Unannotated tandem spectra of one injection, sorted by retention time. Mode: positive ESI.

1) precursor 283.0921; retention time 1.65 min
70.031: 0.204 | 84.047: 0.102 | 86.065: 0.215 | 98.944: 0.158 | 110.043: 0.221 | 115.058: 0.279 | 130.039: 0.102 | 130.975: 1.000 | 143.092: 0.185 | 148.987: 0.686 | 155.057: 0.100 | 167.000: 0.307 | 191.003: 0.398 | 209.013: 0.253

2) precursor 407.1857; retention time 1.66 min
86.027: 1.000 | 120.052: 0.560 | 129.075: 0.337 | 136.049: 0.469 | 143.057: 0.823 | 157.074: 0.381 | 166.063: 0.396 | 171.054: 0.813 | 197.108: 0.295 | 223.090: 0.286 | 260.110: 0.277 | 335.082: 0.248 | 336.144: 0.819 | 405.216: 0.341

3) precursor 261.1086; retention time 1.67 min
70.030: 0.132 | 91.022: 0.121 | 98.029: 0.169 | 107.019: 1.000 | 113.042: 0.161 | 119.021: 0.161 | 120.053: 0.071 | 136.050: 0.867 | 147.019: 0.064 | 154.050: 0.431 | 155.057: 0.236 | 170.046: 0.075 | 188.086: 0.079 | 261.108: 0.091

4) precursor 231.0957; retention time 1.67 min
118.037: 0.065 | 130.038: 0.225 | 143.048: 0.507 | 144.054: 0.117 | 146.035: 0.093 | 154.041: 0.129 | 156.057: 0.126 | 157.065: 0.108 | 158.073: 1.000 | 159.076: 0.064 | 167.050: 0.057 | 168.058: 0.346 | 169.064: 0.056 | 188.050: 0.036

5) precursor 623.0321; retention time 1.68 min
289.931: 0.075 | 331.944: 0.124 | 351.950: 0.077 | 393.963: 0.237 | 413.970: 0.142 | 415.966: 0.155 | 455.982: 0.196 | 457.978: 0.065 | 475.989: 0.226 | 477.985: 0.388 | 540.003: 1.000 | 541.006: 0.097 | 558.015: 0.341 | 623.031: 0.927

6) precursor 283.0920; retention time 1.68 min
70.031: 0.103 | 84.047: 0.127 | 86.064: 0.166 | 98.945: 0.093 | 110.043: 0.180 | 115.058: 0.121 | 120.054: 0.110 | 129.075: 0.094 | 130.975: 1.000 | 143.093: 0.172 | 148.988: 0.795 | 167.000: 0.316 | 191.002: 0.498 | 209.015: 0.156

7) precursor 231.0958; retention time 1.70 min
118.037: 0.071 | 130.038: 0.208 | 143.048: 0.504 | 144.054: 0.115 | 146.035: 0.102 | 154.041: 0.126 | 156.057: 0.125 | 157.064: 0.115 | 158.073: 1.000 | 159.076: 0.066 | 167.050: 0.054 | 168.058: 0.354 | 169.063: 0.052 | 188.050: 0.031

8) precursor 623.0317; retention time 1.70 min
289.930: 0.061 | 331.944: 0.117 | 351.950: 0.081 | 393.963: 0.222 | 413.970: 0.140 | 415.965: 0.138 | 455.982: 0.192 | 457.978: 0.054 | 475.989: 0.218 | 477.985: 0.375 | 540.003: 1.000 | 541.007: 0.094 | 558.014: 0.292 | 623.031: 0.939

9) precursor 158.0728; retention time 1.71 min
91.022: 0.031 | 92.988: 0.023 | 98.944: 0.024 | 115.026: 0.204 | 116.033: 0.062 | 117.029: 0.113 | 118.036: 0.022 | 128.024: 0.029 | 130.039: 0.099 | 142.039: 0.144 | 143.048: 1.000 | 144.051: 0.084 | 156.057: 0.064 | 158.073: 0.111

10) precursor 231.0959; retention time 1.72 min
118.037: 0.067 | 130.039: 0.203 | 143.048: 0.510 | 144.054: 0.110 | 146.035: 0.114 | 154.041: 0.122 | 156.057: 0.137 | 157.065: 0.108 | 158.073: 1.000 | 159.076: 0.064 | 167.051: 0.058 | 168.058: 0.331 | 169.064: 0.057 | 188.050: 0.034

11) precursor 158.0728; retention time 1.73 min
91.022: 0.040 | 92.988: 0.029 | 98.944: 0.024 | 103.023: 0.023 | 115.026: 0.193 | 116.033: 0.083 | 117.030: 0.151 | 128.023: 0.030 | 130.039: 0.106 | 142.040: 0.180 | 143.048: 1.000 | 144.052: 0.081 | 156.057: 0.064 | 158.073: 0.116

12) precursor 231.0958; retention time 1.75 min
118.037: 0.062 | 130.039: 0.200 | 143.048: 0.496 | 144.055: 0.113 | 146.035: 0.106 | 154.041: 0.125 | 156.057: 0.135 | 157.065: 0.108 | 158.073: 1.000 | 159.076: 0.074 | 167.050: 0.058 | 168.058: 0.355 | 169.064: 0.060 | 188.050: 0.033

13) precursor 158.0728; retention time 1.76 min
91.021: 0.034 | 98.946: 0.022 | 115.026: 0.196 | 116.033: 0.085 | 117.029: 0.124 | 128.023: 0.064 | 130.039: 0.128 | 131.044: 0.021 | 142.040: 0.138 | 143.048: 1.000 | 144.051: 0.101 | 146.035: 0.028 | 156.057: 0.068 | 158.073: 0.161

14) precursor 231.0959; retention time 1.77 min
118.037: 0.070 | 130.038: 0.218 | 143.048: 0.558 | 144.054: 0.117 | 146.035: 0.104 | 154.041: 0.129 | 156.057: 0.148 | 157.065: 0.111 | 158.073: 1.000 | 159.076: 0.073 | 167.050: 0.066 | 168.058: 0.340 | 169.063: 0.055 | 188.050: 0.034

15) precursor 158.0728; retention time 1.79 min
83.981: 0.037 | 92.988: 0.122 | 98.945: 0.094 | 112.000: 0.051 | 115.026: 0.191 | 116.033: 0.097 | 117.029: 0.179 | 128.023: 0.073 | 130.038: 0.156 | 142.039: 0.158 | 143.048: 1.000 | 144.052: 0.101 | 156.057: 0.088 | 158.071: 0.080

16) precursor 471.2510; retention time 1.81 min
70.029: 0.147 | 127.060: 0.455 | 129.075: 0.154 | 130.038: 1.000 | 155.057: 0.505 | 171.055: 0.083 | 187.087: 0.790 | 188.089: 0.092 | 197.108: 0.325 | 211.126: 0.152 | 226.103: 0.094 | 244.114: 0.468 | 261.108: 0.188 | 274.105: 0.257

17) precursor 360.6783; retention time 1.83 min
70.030: 0.192 | 84.048: 0.228 | 86.064: 0.131 | 110.042: 1.000 | 116.042: 0.407 | 129.075: 0.574 | 130.975: 0.163 | 158.071: 0.146 | 176.097: 0.216 | 197.109: 0.529 | 226.100: 0.159 | 235.103: 0.129 | 317.071: 0.126 | 335.081: 0.311

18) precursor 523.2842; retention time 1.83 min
70.030: 0.033 | 96.050: 0.042 | 107.020: 0.030 | 136.050: 0.147 | 153.078: 0.047 | 155.058: 0.079 | 210.106: 0.072 | 233.112: 0.045 | 238.103: 0.089 | 261.108: 1.000 | 262.112: 0.126 | 420.253: 0.045 | 495.289: 0.071 | 523.284: 0.098

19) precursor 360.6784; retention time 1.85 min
70.029: 0.135 | 84.047: 0.225 | 86.065: 0.124 | 110.042: 1.000 | 116.043: 0.652 | 129.075: 0.722 | 156.054: 0.149 | 176.097: 0.251 | 197.110: 0.164 | 226.099: 0.164 | 251.136: 0.147 | 289.146: 0.127 | 317.071: 0.118 | 335.082: 0.313

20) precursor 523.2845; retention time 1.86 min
70.030: 0.036 | 96.050: 0.030 | 107.019: 0.031 | 136.050: 0.170 | 153.078: 0.042 | 155.057: 0.084 | 210.105: 0.069 | 233.112: 0.047 | 238.102: 0.073 | 261.109: 1.000 | 262.112: 0.134 | 420.253: 0.046 | 495.289: 0.067 | 523.284: 0.078

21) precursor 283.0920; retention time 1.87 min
70.030: 0.122 | 84.047: 0.068 | 86.027: 0.087 | 98.946: 0.199 | 100.960: 0.091 | 110.042: 0.112 | 112.963: 0.068 | 120.054: 0.079 | 130.975: 1.000 | 148.988: 0.708 | 167.000: 0.252 | 191.002: 0.447 | 197.109: 0.101 | 209.014: 0.253

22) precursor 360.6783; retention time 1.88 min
70.030: 0.227 | 84.048: 0.251 | 86.063: 0.139 | 110.042: 1.000 | 116.042: 0.662 | 129.075: 0.887 | 156.053: 0.184 | 176.096: 0.291 | 181.038: 0.162 | 197.109: 0.175 | 226.102: 0.173 | 235.104: 0.160 | 251.135: 0.161 | 335.082: 0.234

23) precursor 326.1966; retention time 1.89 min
70.030: 0.438 | 84.048: 0.094 | 98.029: 0.129 | 110.041: 0.067 | 116.042: 0.132 | 120.052: 0.103 | 129.076: 0.093 | 136.049: 0.131 | 183.127: 0.469 | 197.108: 0.077 | 211.126: 0.066 | 229.137: 1.000 | 230.141: 0.091 | 326.197: 0.079

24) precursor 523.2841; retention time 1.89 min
70.030: 0.038 | 96.050: 0.031 | 107.019: 0.032 | 136.049: 0.159 | 153.079: 0.035 | 155.058: 0.087 | 210.105: 0.073 | 233.112: 0.045 | 238.102: 0.071 | 261.108: 1.000 | 262.112: 0.135 | 420.254: 0.043 | 495.287: 0.064 | 523.286: 0.084

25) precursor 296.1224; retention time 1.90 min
70.030: 0.021 | 86.064: 0.032 | 91.022: 0.087 | 98.944: 0.032 | 119.021: 0.110 | 129.076: 0.030 | 130.975: 0.026 | 136.049: 0.419 | 137.052: 0.049 | 148.988: 0.027 | 164.070: 1.000 | 165.073: 0.050 | 177.032: 0.027 | 197.109: 0.022

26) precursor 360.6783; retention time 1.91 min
70.030: 0.194 | 84.048: 0.201 | 86.064: 0.131 | 110.042: 1.000 | 116.042: 0.533 | 129.075: 0.697 | 156.053: 0.136 | 176.097: 0.229 | 197.109: 0.238 | 226.101: 0.162 | 235.103: 0.180 | 251.135: 0.136 | 335.081: 0.168 | 355.153: 0.141

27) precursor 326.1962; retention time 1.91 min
70.030: 0.484 | 84.047: 0.081 | 86.063: 0.062 | 98.029: 0.094 | 110.042: 0.086 | 116.041: 0.091 | 120.053: 0.132 | 126.027: 0.095 | 129.076: 0.113 | 183.128: 0.586 | 211.125: 0.075 | 229.137: 1.000 | 230.139: 0.074 | 326.196: 0.090

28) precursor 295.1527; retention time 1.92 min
86.063: 0.024 | 91.022: 0.210 | 98.945: 0.072 | 107.019: 0.038 | 110.042: 0.023 | 119.021: 0.177 | 120.053: 0.039 | 130.037: 0.025 | 130.975: 0.027 | 136.050: 1.000 | 137.052: 0.073 | 164.070: 0.552 | 165.072: 0.045 | 177.035: 0.023

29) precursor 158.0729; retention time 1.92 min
91.022: 0.040 | 92.989: 0.094 | 98.944: 0.063 | 111.999: 0.045 | 115.026: 0.131 | 116.031: 0.085 | 117.029: 0.114 | 128.026: 0.059 | 130.039: 0.159 | 142.040: 0.191 | 143.048: 1.000 | 144.052: 0.102 | 156.058: 0.053 | 158.072: 0.097

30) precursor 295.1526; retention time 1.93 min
70.030: 0.027 | 86.063: 0.032 | 91.022: 0.209 | 98.945: 0.063 | 107.020: 0.028 | 118.036: 0.032 | 119.021: 0.252 | 120.053: 0.032 | 129.076: 0.030 | 130.975: 0.027 | 136.050: 1.000 | 137.053: 0.058 | 164.070: 0.379 | 165.073: 0.032

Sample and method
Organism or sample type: Micrococcus sp.
Mass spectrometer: impact HD
Medium: TSB
Extract: SPE HLB, 100% MeOH elution
Material: culture extract of skin isolate
Setting: human skin isolate
Data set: Human Skin Microbiome Isolates
Repository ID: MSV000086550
